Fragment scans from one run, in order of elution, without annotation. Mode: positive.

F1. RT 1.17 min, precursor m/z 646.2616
        mass/charge  Relative intensity
            125.887                  10
            148.998                  10
            149.058                 100
            150.060                  19
            205.101                  10
            210.076                   9
            249.071                  14
            260.955                  11
            305.133                  10
            314.334                  11
            315.122                  68
            316.120                  17
            316.183                   9
            317.064                   9
            322.203                  10
            324.229                  10
            332.148                  25
            335.168                  10
            336.229                  11
            337.105                  60
            337.166                  12
            374.905                   9
            416.131                   8
            417.077                  10
            441.117                   9
            456.896                   8
            511.165                   9
            571.083                   9

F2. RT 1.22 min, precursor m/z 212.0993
        mass/charge  Relative intensity
             84.075                   5
             84.932                   4
            105.032                  21
            107.084                   5
            109.105                   7
            110.033                   6
            113.067                   5
            124.047                   5
            125.059                   6
            130.085                   5
            143.070                   5
            146.043                   9
            149.058                 100
            150.064                  15
            151.039                   5
            151.073                   4
            151.963                   4
            153.054                   6
            155.972                   5
            165.126                   4
            168.074                   5
            173.001                   4
            193.089                   5
            194.121                   4
            195.100                   5
            195.122                   9
            197.093                   5
            200.070                   7

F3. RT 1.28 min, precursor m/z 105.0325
        mass/charge  Relative intensity
             89.901                  31
             90.016                  35
            105.032                 100

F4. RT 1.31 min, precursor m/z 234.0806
        mass/charge  Relative intensity
             98.063                  77
            111.089                  83
            125.098                  60
            139.068                  67
            157.081                  65
            162.007                  55
            167.920                  50
            175.099                  81
            176.077                  48
            177.022                  30
            181.105                  56
            197.009                  21
            199.096                 100
            201.109                  55
            206.076                  98
            207.021                  74
            209.958                  60
            212.758                  77
            215.049                  21
            216.114                  51
            217.147                  58
            217.167                  40
            218.115                  50
            219.149                  69
            221.746                  29
            234.078                  73

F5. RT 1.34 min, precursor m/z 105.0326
        mass/charge  Relative intensity
             94.239                  29
            105.032                 100

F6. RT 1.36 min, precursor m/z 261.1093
        mass/charge  Relative intensity
             76.996                   2
             81.068                  12
             86.105                  22
             95.082                  25
            105.035                  22
            113.057                  14
            125.094                  24
            126.094                  17
            129.087                  24
            132.099                  15
            143.103                  24
            197.085                  13
            198.104                  14
            202.963                  18
            207.096                  35
            209.158                  17
            217.077                  16
            221.072                  31
            225.148                  44
            227.173                  19
            242.014                   7
            243.125                  13
            243.159                  22
            244.123                  23
            245.072                  32
            247.046                  17
            259.023                  16
            261.107                 100

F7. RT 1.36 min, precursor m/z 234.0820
        mass/charge  Relative intensity
             84.015                  13
             99.042                  24
            123.044                  35
            125.063                  25
            127.110                  21
            147.049                  28
            151.095                  23
            157.083                  14
            157.947                  23
            174.080                   5
            175.131                  32
            180.112                  32
            181.087                  26
            195.064                  21
            199.095                  31
            201.107                  22
            205.047                  30
            206.067                  28
            215.023                  19
            215.119                  29
            217.106                  24
            223.904                  22
            234.082                 100

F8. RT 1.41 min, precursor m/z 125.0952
        mass/charge  Relative intensity
             78.996                  40
             83.081                  28
             83.926                  18
             97.101                  39
            107.083                  24
            125.094                 100

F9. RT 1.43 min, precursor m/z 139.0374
        mass/charge  Relative intensity
             91.117                  38
             93.031                  33
             97.069                  53
             97.101                  40
            102.967                  46
            107.053                  40
            111.041                  49
            111.066                  40
            116.964                  40
            121.032                  54
            121.054                  35
            131.951                  36
            139.038                 100

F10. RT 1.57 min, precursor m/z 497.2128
        mass/charge  Relative intensity
            160.999                   6
            167.004                   8
            167.089                  11
            168.105                  10
            185.081                   9
            227.080                   9
            233.075                   9
            248.911                   6
            263.085                   6
            267.121                   7
            267.152                   6
            268.817                   7
            303.129                  12
            327.930                   7
            329.173                   9
            336.954                   8
            337.104                 100
            337.145                   6
            338.109                  37
            338.203                   9
            339.109                  17
            344.988                   7
            365.036                   7
            385.095                   9
            393.169                   9
            477.149                   7
            493.165                   7
            495.096                   8

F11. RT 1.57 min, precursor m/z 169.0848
        mass/charge  Relative intensity
             95.088                  36
             97.985                  33
             99.046                  33
            105.074                  42
            108.076                  27
            112.049                  38
            121.128                   4
            124.082                  36
            125.096                  27
            130.998                  31
            141.050                 100
            141.081                  49
            144.959                   8
            151.095                  31
            151.983                  14
            154.026                  38
            158.019                  45
            163.048                  40
            165.942                   4
            169.088                  38

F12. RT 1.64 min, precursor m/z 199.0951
        mass/charge  Relative intensity
             95.051                  22
             95.088                  28
             98.057                  36
             99.058                  35
            121.069                  39
            122.053                  20
            126.067                  31
            131.972                  25
            137.057                  31
            139.068                  21
            139.108                  38
            140.078                  30
            141.084                  30
            145.098                  22
            151.151                   4
            153.093                  34
            158.037                  37
            165.090                  39
            166.096                  27
            167.099                  13
            173.043                   8
            176.975                  20
            178.913                  10
            181.085                 100
            181.127                  25
            181.148                  42
            183.102                  42
            199.098                  29

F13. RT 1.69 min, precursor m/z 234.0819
        mass/charge  Relative intensity
            118.139                  63
            135.130                  79
            138.979                  26
            157.086                  61
            159.118                  90
            161.057                  69
            169.115                  79
            171.103                  72
            177.059                  99
            180.106                  60
            192.121                  76
            197.121                  83
            198.208                  60
            199.099                  65
            201.115                  60
            204.819                   8
            207.053                  67
            210.785                  40
            210.958                 100
            216.126                  38
            217.084                  94
            217.109                  61
            217.150                  69
            231.133                  25

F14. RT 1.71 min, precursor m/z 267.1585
        mass/charge  Relative intensity
             79.029                  49
             97.103                  54
            123.083                  48
            126.090                  43
            127.112                  32
            133.024                  48
            149.100                  32
            165.091                  27
            181.081                  35
            197.087                  48
            197.123                  52
            211.120                  32
            221.971                  46
            222.146                  38
            226.999                  46
            228.051                  36
            243.050                  22
            244.028                  27
            245.010                  48
            245.041                  40
            247.965                  36
            248.993                  31
            249.103                  29
            251.052                  25
            251.178                  42
            257.037                  24
            265.143                  41
            267.160                 100

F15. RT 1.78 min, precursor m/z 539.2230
        mass/charge  Relative intensity
            105.035                   6
            149.062                   9
            173.077                   7
            209.019                   6
            213.114                   5
            225.110                  22
            226.109                  15
            227.112                   6
            241.080                   7
            275.081                   8
            276.068                   6
            280.918                   7
            293.186                   5
            299.087                   5
            312.202                   5
            313.151                   6
            314.098                   5
            324.401                   5
            337.106                 100
            338.105                  37
            339.112                  18
            358.153                   5
            361.157                   6
            365.131                  27
            366.135                  10
            368.069                   5
            407.053                   6
            494.202                   5

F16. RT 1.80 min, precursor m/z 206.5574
        mass/charge  Relative intensity
             91.053                  54
             93.057                  50
            105.033                 100
            107.080                  40
            128.098                  53
            146.055                  34
            147.046                  48
            147.080                  62
            149.061                  60
            152.945                   5
            159.090                  76
            169.081                  41
            170.098                  59
            171.069                  34
            171.100                  44
            173.082                  38
            179.003                  46
            187.090                  47
            188.081                  12
            188.103                  43
            189.061                  36
            189.080                  24
            190.216                  20
            195.044                   9
            205.010                  45

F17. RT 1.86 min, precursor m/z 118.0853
        mass/charge  Relative intensity
             89.080                  12
             98.986                  12
            101.024                  13
            101.058                  10
            113.961                  14
            118.085                 100

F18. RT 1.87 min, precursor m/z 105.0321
        mass/charge  Relative intensity
             78.379                  19
             81.084                  23
             89.247                   7
             99.531                  21
            105.032                 100

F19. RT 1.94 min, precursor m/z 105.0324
        mass/charge  Relative intensity
            104.752                  25
            105.033                 100
            105.068                  24
            105.214                  21

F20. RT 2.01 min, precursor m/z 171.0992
        mass/charge  Relative intensity
             81.030                  40
             97.061                  37
             98.098                  45
            102.053                  47
            107.086                  35
            111.081                 100
            123.039                  55
            124.113                  53
            125.098                  62
            126.060                  43
            127.074                  27
            137.057                  33
            142.061                  31
            152.059                  60
            153.091                  75
            154.096                  44
            155.101                  34
            171.101                  56

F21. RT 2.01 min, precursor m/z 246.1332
        mass/charge  Relative intensity
             85.026                  62
             86.024                  40
             93.069                  38
             95.066                  49
            121.098                  38
            123.079                  38
            127.904                  49
            132.027                  78
            148.083                  33
            149.098                  38
            151.080                  40
            151.110                  62
            152.113                  38
            153.088                  82
            166.055                  33
            170.116                  38
            172.137                  39
            178.026                  33
            182.016                  34
            200.128                  48
            211.130                  61
            211.166                  33
            213.118                  46
            218.082                  41
            229.070                  38
            229.140                  70
            232.149                  35
            246.130                 100

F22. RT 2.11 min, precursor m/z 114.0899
        mass/charge  Relative intensity
             96.046                  17
             97.024                  18
            114.091                 100

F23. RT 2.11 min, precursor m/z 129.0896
        mass/charge  Relative intensity
             83.083                  54
             87.082                  41
             95.080                  26
            101.062                  39
            110.004                  42
            111.041                  48
            111.078                  75
            112.089                  52
            129.089                 100

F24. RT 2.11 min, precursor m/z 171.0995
        mass/charge  Relative intensity
             93.050                  20
             97.065                  16
            107.084                  24
            108.078                  22
            109.029                  19
            111.047                  14
            111.079                  24
            114.086                  20
            125.093                  32
            127.074                  27
            139.035                  27
            142.059                  25
            143.103                  40
            148.974                  19
            150.048                  29
            153.090                  48
            155.067                  18
            155.107                  18
            159.065                  32
            168.069                  30
            168.098                  22
            171.099                 100

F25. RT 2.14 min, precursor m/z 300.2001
        mass/charge  Relative intensity
             86.098                  10
             94.051                  11
             99.042                  10
            111.114                   9
            113.050                  12
            113.088                  10
            133.084                  26
            136.061                   9
            137.059                  36
            155.072                  10
            169.048                  13
            177.113                  11
            182.112                  10
            184.076                   9
            187.074                  10
            199.166                   9
            205.018                  10
            217.091                  10
            219.023                  10
            220.083                  12
            227.089                   9
            232.031                   9
            244.071                   9
            244.963                   9
            251.096                  14
            251.123                  11
            283.175                 100
            284.179                  26

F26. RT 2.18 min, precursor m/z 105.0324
        mass/charge  Relative intensity
            105.033                 100
            105.065                  36
            105.102                   9

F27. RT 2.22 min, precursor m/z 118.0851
        mass/charge  Relative intensity
            117.072                  26
            118.064                  16
            118.084                 100
            118.106                  18
            118.126                  27

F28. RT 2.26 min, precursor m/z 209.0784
        mass/charge  Relative intensity
             81.068                   9
             84.039                   7
             95.047                   8
             95.084                   8
             99.044                   7
            105.031                  13
            105.068                   9
            109.060                   9
            113.065                   8
            115.074                   7
            116.007                  10
            117.093                   8
            120.085                   8
            139.092                   8
            144.892                   8
            148.109                   7
            149.059                  86
            149.115                  10
            150.063                  13
            150.097                   8
            151.112                  11
            153.091                  10
            169.112                   7
            183.061                   7
            191.068                   8
            191.097                   8
            193.084                   9
            209.079                 100

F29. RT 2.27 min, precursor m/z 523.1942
        mass/charge  Relative intensity
            137.078                   5
            192.074                   4
            195.105                   5
            209.078                  13
            214.074                   5
            233.050                   5
            249.112                   5
            251.130                   6
            265.136                   4
            267.125                   4
            268.071                   4
            279.135                   4
            280.106                   4
            281.137                   7
            287.011                   4
            297.127                   4
            323.139                   4
            337.105                 100
            337.164                   7
            338.107                  25
            338.178                   4
            339.109                   8
            339.149                   4
            365.134                   7
            395.997                   4
            403.197                   4
            502.693                   4
            521.259                   7

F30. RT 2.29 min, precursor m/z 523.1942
        mass/charge  Relative intensity
             91.907                   4
            114.997                   4
            149.054                   3
            153.058                   4
            181.095                   4
            201.042                   4
            207.105                   4
            209.077                  18
            212.984                   4
            215.066                   4
            231.057                   4
            242.091                   3
            251.120                   4
            253.078                   4
            279.128                   4
            281.132                   4
            297.145                   4
            337.106                 100
            337.162                  10
            338.107                  29
            339.108                   8
            339.171                   5
            363.155                   4
            365.132                   4
            366.152                   6
            396.171                   4
            447.146                   4
            521.258                   9

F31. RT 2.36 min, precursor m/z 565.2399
        mass/charge  Relative intensity
            140.874                   5
            189.094                   6
            198.088                   5
            217.085                   5
            220.133                   6
            227.089                   6
            231.066                   6
            231.099                   7
            231.157                   7
            246.137                   5
            251.126                 100
            252.128                  12
            269.003                   7
            281.078                   6
            297.172                   6
            308.155                   6
            309.135                   8
            325.161                   9
            334.096                   5
            336.130                   7
            337.033                   6
            337.105                  17
            339.035                   6
            343.116                   5
            352.126                   5
            365.134                  15
            411.764                   5
            445.714                   6

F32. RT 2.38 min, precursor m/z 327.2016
        mass/charge  Relative intensity
             82.028                  40
             89.058                  43
            114.091                  46
            125.067                  46
            130.081                  50
            133.087                 100
            163.077                  43
            165.024                  53
            177.115                  44
            181.095                  46
            189.132                  45
            191.018                  49
            193.084                  61
            195.103                  42
            211.117                  43
            221.114                  48
            229.049                  47
            239.066                  42
            239.091                  42
            241.096                  47
            250.089                  46
            255.119                  45
            258.086                  46
            269.137                  40
            272.066                  42
            278.149                  49
            294.219                  42
            325.164                  97

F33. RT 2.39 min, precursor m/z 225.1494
        mass/charge  Relative intensity
             85.024                  58
            108.086                  50
            121.101                  50
            123.081                  54
            123.115                  45
            140.045                  47
            142.904                  45
            148.121                  50
            149.096                  47
            151.071                 100
            155.073                  58
            160.002                  46
            160.085                  46
            161.138                  45
            165.055                  47
            165.130                  62
            167.102                  47
            169.084                  47
            173.064                  50
            178.063                  47
            181.052                  46
            185.119                  51
            201.045                  55
            207.101                  74
            207.137                  64
            208.061                  53
            208.118                  54
            209.153                  50

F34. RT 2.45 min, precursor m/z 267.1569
        mass/charge  Relative intensity
             94.040                  18
            111.083                  18
            125.069                  17
            147.117                  18
            161.128                  16
            162.030                  17
            167.068                  17
            171.064                  20
            183.098                  16
            186.902                  18
            190.128                  16
            191.103                  22
            193.119                  20
            204.145                  26
            206.090                  19
            207.058                  17
            207.098                  18
            209.076                  44
            218.126                  18
            226.152                  16
            230.094                  18
            231.133                  23
            231.172                  19
            233.195                  18
            249.162                  21
            249.982                  25
            251.165                  17
            267.158                 100

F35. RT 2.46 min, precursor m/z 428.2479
        mass/charge  Relative intensity
             99.044                  10
            101.058                  11
            114.067                   8
            114.091                  11
            131.068                   9
            149.064                   9
            161.070                   8
            161.095                   8
            161.120                   9
            166.091                   9
            175.102                   9
            193.090                  17
            199.099                  12
            203.102                   8
            209.077                  12
            211.094                  10
            217.112                   9
            227.128                  10
            229.127                   9
            241.065                   8
            265.137                   9
            328.218                  10
            367.189                  10
            405.979                  10
            409.206                   9
            411.223                 100
            412.227                  17
            426.187                   8

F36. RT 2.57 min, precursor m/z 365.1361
        mass/charge  Relative intensity
            109.064                   7
            123.041                   6
            130.056                   7
            130.085                   7
            141.058                   6
            155.114                   6
            159.118                   6
            163.155                   7
            164.116                   7
            169.047                   7
            197.093                   6
            198.143                   7
            201.129                   7
            204.128                   6
            213.091                   6
            221.071                   8
            235.127                   7
            247.143                   6
            251.178                   7
            282.078                   6
            305.095                   6
            309.091                   9
            323.728                   6
            345.082                   6
            347.114                   7
            363.172                  11
            363.238                  10
            365.136                 100

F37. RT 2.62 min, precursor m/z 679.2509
        mass/charge  Relative intensity
            168.093                   3
            172.132                   4
            181.119                   3
            189.923                   4
            191.075                   3
            193.109                   3
            199.110                   3
            203.105                   3
            216.138                   6
            219.061                   3
            243.094                   4
            279.118                   3
            332.192                   3
            335.181                   4
            337.104                  43
            337.161                   5
            337.228                   3
            338.109                   8
            348.053                   3
            365.136                 100
            365.193                   3
            366.140                  14
            369.223                   4
            391.197                   3
            393.158                   3
            407.206                   3
            429.110                   4
            460.685                   3

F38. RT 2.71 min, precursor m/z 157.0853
        mass/charge  Relative intensity
             83.083                  27
             84.086                  37
             95.083                  61
             96.095                  14
             97.067                  44
            111.077                 100
            112.103                  23
            113.097                  39
            113.959                  32
            121.063                  39
            124.080                  22
            129.092                  34
            130.083                  55
            139.069                  62
            139.108                  36
            140.106                  27
            141.059                  31
            141.094                  51

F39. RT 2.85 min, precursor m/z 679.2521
        mass/charge  Relative intensity
            143.103                   4
            147.042                   4
            165.068                   3
            181.049                   4
            219.096                   3
            221.148                   3
            250.116                   3
            262.164                   3
            264.128                   3
            307.142                   3
            309.794                   3
            327.171                   4
            337.104                  40
            338.107                   9
            349.167                   3
            350.118                   3
            364.908                   3
            365.136                 100
            366.142                  28
            367.145                   9
            367.153                   3
            367.204                   8
            369.238                   5
            381.042                   3
            411.141                   5
            559.270                   3
            665.317                   4
            676.366                   4

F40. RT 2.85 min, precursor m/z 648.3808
        mass/charge  Relative intensity
            133.083                   5
            149.058                  10
            307.151                   2
            315.123                   5
            335.147                   3
            337.105                 100
            337.151                   3
            338.110                  12
            631.359                   4
            632.356                   3
            648.379                  19

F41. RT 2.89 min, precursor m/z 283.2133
        mass/charge  Relative intensity
             99.042                   9
            111.075                   3
            112.087                  35
            113.055                   4
            113.083                   5
            121.124                   3
            124.047                   3
            137.129                   4
            139.071                   3
            146.094                   3
            153.090                   3
            181.051                   5
            183.104                   5
            193.072                   3
            208.087                   3
            219.011                   3
            223.092                   5
            225.112                   4
            228.105                   3
            249.128                   3
            249.153                   3
            265.065                   3
            265.144                   6
            266.255                   3
            267.167                   4
            270.096                   3
            272.072                   3
            283.213                 100

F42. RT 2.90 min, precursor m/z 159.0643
        mass/charge  Relative intensity
             94.877                  26
             95.085                  31
             95.974                  26
             97.064                  18
             98.976                  18
             99.079                  48
            100.083                  23
            103.938                  23
            113.095                  21
            114.088                  24
            117.050                  23
            118.059                  25
            123.081                  19
            141.068                  13
            141.091                  32
            142.097                  21
            159.066                 100

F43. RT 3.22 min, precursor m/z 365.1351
        mass/charge  Relative intensity
             89.059                  18
            103.036                   9
            123.039                  10
            124.078                  11
            125.078                  12
            141.089                  11
            149.098                  10
            155.112                  12
            157.122                  10
            165.088                  10
            167.140                  10
            177.112                  10
            206.113                  10
            239.032                  12
            240.214                  10
            252.032                   9
            253.176                   9
            254.154                   9
            260.137                   9
            294.679                  12
            305.157                  10
            310.184                  10
            321.989                  11
            346.305                   9
            349.140                  11
            353.743                  11
            363.174                  27
            365.139                 100

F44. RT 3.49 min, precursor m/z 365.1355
        mass/charge  Relative intensity
            111.079                   7
            121.098                   7
            149.062                   9
            161.092                   7
            163.107                   7
            167.070                  16
            171.101                   7
            184.076                   7
            187.109                   7
            195.094                   8
            198.012                   7
            205.064                   8
            205.095                   7
            215.136                   8
            227.143                   8
            233.161                   7
            235.136                   7
            249.137                   7
            251.122                  14
            279.165                   7
            293.214                   7
            309.195                   7
            310.238                   7
            311.128                   8
            329.162                   7
            329.234                   7
            331.230                   7
            365.136                 100

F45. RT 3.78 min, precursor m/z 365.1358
        mass/charge  Relative intensity
             99.045                  10
             99.075                   7
            117.092                   9
            123.123                   6
            125.098                  10
            137.057                  11
            153.088                   6
            193.172                   6
            195.099                  30
            202.114                   7
            203.121                   9
            207.133                   6
            217.144                  12
            219.006                   8
            228.098                   6
            252.174                   6
            262.138                   6
            267.165                   6
            284.105                   6
            328.203                   6
            347.182                   7
            348.142                   8
            348.175                   9
            363.175                   9
            363.214                   9
            363.315                   6
            363.343                   6
            365.138                 100

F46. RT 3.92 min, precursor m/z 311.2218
        mass/charge  Relative intensity
             87.078                  42
            101.056                  61
            109.062                  42
            115.078                  46
            119.085                  44
            123.079                  74
            131.082                  44
            133.106                  44
            135.112                  48
            136.123                  42
            149.056                  48
            149.081                  42
            153.130                  51
            155.107                  64
            165.126                  43
            175.145                  45
            183.144                  46
            184.124                  43
            189.128                  70
            207.133                  62
            211.175                  57
            247.086                  51
            270.204                  42
            275.201                  50
            291.194                  42
            293.183                  53
            293.209                 100
            309.218                  54

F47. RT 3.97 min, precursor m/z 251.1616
        mass/charge  Relative intensity
             83.086                  18
             95.084                   4
            101.058                  13
            109.078                  11
            133.086                  14
            135.077                  14
            143.101                   2
            151.043                   7
            152.067                  10
            162.202                  12
            171.090                  12
            171.119                   4
            179.046                  11
            183.042                  10
            192.110                  12
            192.132                   5
            193.086                   9
            206.150                   8
            210.996                  14
            211.091                   9
            212.033                   5
            217.197                  13
            223.125                  12
            232.104                  11
            233.013                  12
            235.133                  10
            235.166                  10
            251.160                 100

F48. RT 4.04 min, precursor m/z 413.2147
        mass/charge  Relative intensity
             85.062                  11
            107.078                  11
            125.061                  11
            143.109                  13
            149.056                  37
            153.051                  11
            167.075                  12
            168.069                  14
            168.108                  21
            171.067                  11
            175.034                  11
            182.118                  10
            183.096                  11
            187.133                  11
            189.075                  31
            193.980                  13
            211.095                  10
            226.128                  11
            226.858                  11
            234.113                  10
            239.087                  17
            377.225                  19
            379.243                  23
            388.387                  12
            411.139                  13
            411.170                  32
            411.208                  32
            413.216                 100

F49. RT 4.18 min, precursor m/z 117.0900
        mass/charge  Relative intensity
             97.083                   9
            114.054                  25
            117.088                 100

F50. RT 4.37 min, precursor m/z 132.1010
        mass/charge  Relative intensity
             86.022                   8
             86.094                  34
             86.978                   4
             87.098                   9
             97.024                  12
            106.031                  14
            115.069                  11
            132.102                 100

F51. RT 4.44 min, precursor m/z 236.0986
        mass/charge  Relative intensity
             97.096                  25
             97.116                  34
            101.096                  24
            105.031                  65
            105.072                  28
            115.114                  36
            121.058                  32
            123.077                  23
            125.098                  28
            143.103                  30
            145.978                  38
            163.081                  23
            166.027                  31
            171.116                  28
            173.114                  32
            175.078                  30
            177.091                  21
            178.119                  39
            189.113                  30
            190.115                  28
            192.121                  27
            194.989                  29
            207.050                  21
            217.194                  25
            219.149                  25
            219.175                  22
            227.055                  71
            236.097                 100

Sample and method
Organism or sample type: Homo sapiens
Acquired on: maXis
Preparation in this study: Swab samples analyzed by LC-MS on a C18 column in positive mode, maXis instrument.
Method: C18 column, positive mode, maXis
Material: skin swab, foot
Study: Surferbiome London
